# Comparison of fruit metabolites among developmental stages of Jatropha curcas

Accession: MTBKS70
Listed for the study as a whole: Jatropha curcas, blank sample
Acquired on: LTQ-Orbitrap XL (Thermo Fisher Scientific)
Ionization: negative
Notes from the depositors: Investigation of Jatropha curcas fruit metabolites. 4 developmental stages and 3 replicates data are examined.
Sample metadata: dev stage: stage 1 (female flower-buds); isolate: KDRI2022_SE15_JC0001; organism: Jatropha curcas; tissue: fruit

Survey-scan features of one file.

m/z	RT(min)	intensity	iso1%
649.300	41.42	8.8e5	41
862.414	41.42	4.1e5	37
549.282	41.42	2.2e5	27
277.217	41.42	1.4e5	-
725.394	41.45	1.6e5	40
337.201	41.53	3.2e5	15
621.490	41.53	2.1e5	49
761.352	41.53	1.7e5	49
562.313	41.59	4.4e5	24
1049.287	41.68	2.5e5	-
1322.648	41.68	1.3e5	-
642.320	41.74	2.7e5	-
329.188	41.74	1.4e5	-
649.300	41.77	8.6e5	34
577.267	41.77	4.9e5	29
339.217	41.77	2.9e5	26
275.201	41.77	2.3e5	-
431.243	41.80	4.8e5	31
699.205	41.92	1.5e5	-
642.320	42.03	1.7e5	-
329.188	42.03	1.4e5	-
490.292	42.06	2.1e5	32
1425.613	42.15	2.6e5	59
595.302	42.15	1.8e5	42
663.274	42.15	1.5e5	40
1191.582	42.17	3.9e5	57
595.269	42.20	1.5e5	29
291.196	42.37	9.2e5	19
658.315	42.37	1.4e5	-
474.261	42.43	1.0e6	26
485.274	42.43	6.4e5	27
788.377	42.43	1.9e5	46
786.442	42.43	1.5e5	-
553.267	42.43	1.4e5	-
571.070	42.49	1.6e5	-
1321.645	42.52	1.8e5	-
323.222	42.66	3.0e5	-
876.327	42.72	4.8e5	-
817.508	42.72	3.9e5	51
1051.283	42.75	1.6e5	-
416.088	42.84	1.6e5	-
553.267	42.87	2.0e5	-
509.123	42.99	2.2e5	31
485.274	43.02	7.2e5	29
788.377	43.02	2.3e5	46
475.245	43.05	1.8e5	35
878.409	43.05	1.6e5	41
405.263	43.25	1.2e6	25
647.284	43.28	4.7e5	41
264.967	43.34	1.9e5	-
787.446	43.34	1.6e5	-
266.964	43.34	1.4e5	-
1450.793	43.37	1.8e5	-
864.430	43.40	3.1e5	52
551.297	43.40	2.2e5	27
291.196	43.43	4.2e5	17
323.222	43.58	1.4e5	-
595.287	43.75	7.5e5	29
480.969	43.75	1.8e5	-
544.965	43.78	2.5e5	-
504.308	43.84	8.1e5	27
277.216	43.84	1.5e5	-
927.515	43.87	1.6e5	52
209.055	43.87	1.4e5	-
311.222	44.07	7.0e5	24
293.211	44.07	5.6e5	23
784.446	44.07	2.4e5	-
561.326	44.10	2.2e5	33
375.292	44.13	5.9e5	-
452.277	44.16	8.3e5	20
321.210	44.19	2.1e5	-
1449.790	44.28	3.4e5	-
775.498	44.31	1.9e5	38
549.256	44.34	3.5e5	-
551.253	44.37	2.8e5	-
877.329	44.43	1.5e5	-
574.325	44.43	1.4e5	-
519.334	44.54	1.6e5	-
381.264	44.78	1.8e5	30
1448.787	44.84	4.1e5	-
505.255	45.05	1.1e6	25
738.292	45.05	3.4e5	34
1098.613	45.05	1.6e5	68
505.300	45.08	9.0e5	28
867.432	45.08	5.8e5	-
1083.660	45.08	2.7e5	67
554.300	45.10	2.5e5	30
293.211	45.16	5.3e5	15
504.308	45.16	3.3e5	-
868.436	45.16	2.9e5	-
381.264	45.16	1.6e5	21
789.477	45.58	2.5e5	54
293.211	45.58	2.1e5	-
753.562	45.58	1.4e5	-
724.555	45.60	2.1e5	-
487.290	45.66	1.4e5	-
222.956	45.69	7.2e5	-
221.962	45.69	3.6e5	-
865.295	45.72	2.4e5	-
719.192	45.72	2.2e5	-
579.282	45.75	1.3e5	21
441.261	45.84	1.5e5	-
769.436	45.87	1.4e5	44
723.552	45.90	5.2e5	-
752.569	45.99	1.7e5	-
575.318	46.02	3.9e5	24
551.060	46.02	3.4e5	30
574.325	46.02	2.3e5	-
440.286	46.02	1.4e5	-
773.482	46.05	1.4e5	-
293.211	46.13	3.7e5	20
713.511	46.16	7.1e5	-
683.464	46.16	5.6e5	-
1073.798	46.19	4.6e5	65
323.171	46.19	2.4e5	14
277.165	46.19	1.3e5	-
743.503	46.24	8.1e5	39
913.510	46.24	1.9e5	51
1295.673	46.24	1.4e5	61
969.572	46.27	4.6e5	62
651.188	46.27	3.7e5	36
499.206	46.27	2.1e5	-
171.006	46.27	1.7e5	-
1261.545	46.30	5.9e5	68
571.287	46.30	2.1e5	29
431.203	46.30	1.5e5	-
1147.816	46.30	1.5e5	83
431.208	46.30	1.4e5	-
627.446	46.33	2.3e5	33
431.230	46.33	2.0e5	25
750.535	46.36	1.9e5	-
951.508	46.38	4.1e5	57
909.504	46.38	1.4e5	52
714.514	46.44	3.2e5	-
745.500	46.44	2.6e5	-
684.467	46.44	2.2e5	-
537.326	46.47	1.7e5	-
594.961	46.67	2.1e5	-
219.965	46.85	5.9e5	-
473.281	46.85	3.5e5	-
517.259	46.85	2.8e5	-
365.264	46.85	2.4e5	-
992.686	46.91	2.1e5	-
963.499	47.08	1.6e5	-
801.462	47.08	1.4e5	-
698.213	47.26	5.9e5	-
865.295	47.26	2.3e5	-
564.329	47.32	3.8e5	32
599.506	47.46	4.9e5	41
807.564	47.46	3.4e5	48
673.525	47.46	2.2e5	44
618.320	47.46	1.6e5	51
223.206	47.49	5.2e5	-
911.790	47.49	4.7e5	61
985.808	47.49	1.4e5	64
941.529	47.52	1.7e5	53
700.361	47.61	1.7e5	35
387.230	47.63	4.5e5	20
749.532	47.78	3.8e5	-
780.328	47.81	3.7e5	38
432.222	47.84	8.8e5	-
962.496	47.84	2.7e5	-
1261.545	47.84	1.6e5	78
551.253	47.87	2.5e5	33
1073.798	47.93	1.9e5	70
935.513	47.96	2.4e5	60
152.996	47.96	2.0e5	-
830.392	48.11	2.5e5	-
463.272	48.25	1.4e5	-
291.199	48.28	1.4e5	-
831.394	48.34	1.5e5	-
888.461	48.43	1.6e5	-
1141.494	48.57	1.4e5	61
641.462	48.60	3.7e5	-
849.520	48.60	3.4e5	-
953.746	48.60	3.4e5	64
605.404	48.68	1.7e5	25
642.466	48.68	1.5e5	-
1093.636	48.71	1.7e5	64
1385.609	48.74	2.0e5	81
279.163	49.25	2.0e5	-
393.264	49.28	1.4e5	32
849.521	49.52	4.1e5	40
313.164	49.52	1.9e5	-
1027.764	49.52	1.6e5	59
919.519	49.55	2.5e5	56
719.192	49.58	2.2e5	-
161.960	49.61	3.7e5	-
519.368	49.64	2.5e5	32
549.256	49.67	3.4e5	-
644.958	49.67	1.6e5	-
348.094	49.76	1.5e5	-
555.283	49.96	4.5e5	27
164.950	50.05	6.5e5	-
389.245	50.11	4.1e5	25
702.378	50.11	1.9e5	57
395.110	50.14	1.5e5	-
520.339	50.17	1.7e5	-
888.449	50.32	2.8e5	-
348.108	50.32	1.9e5	-
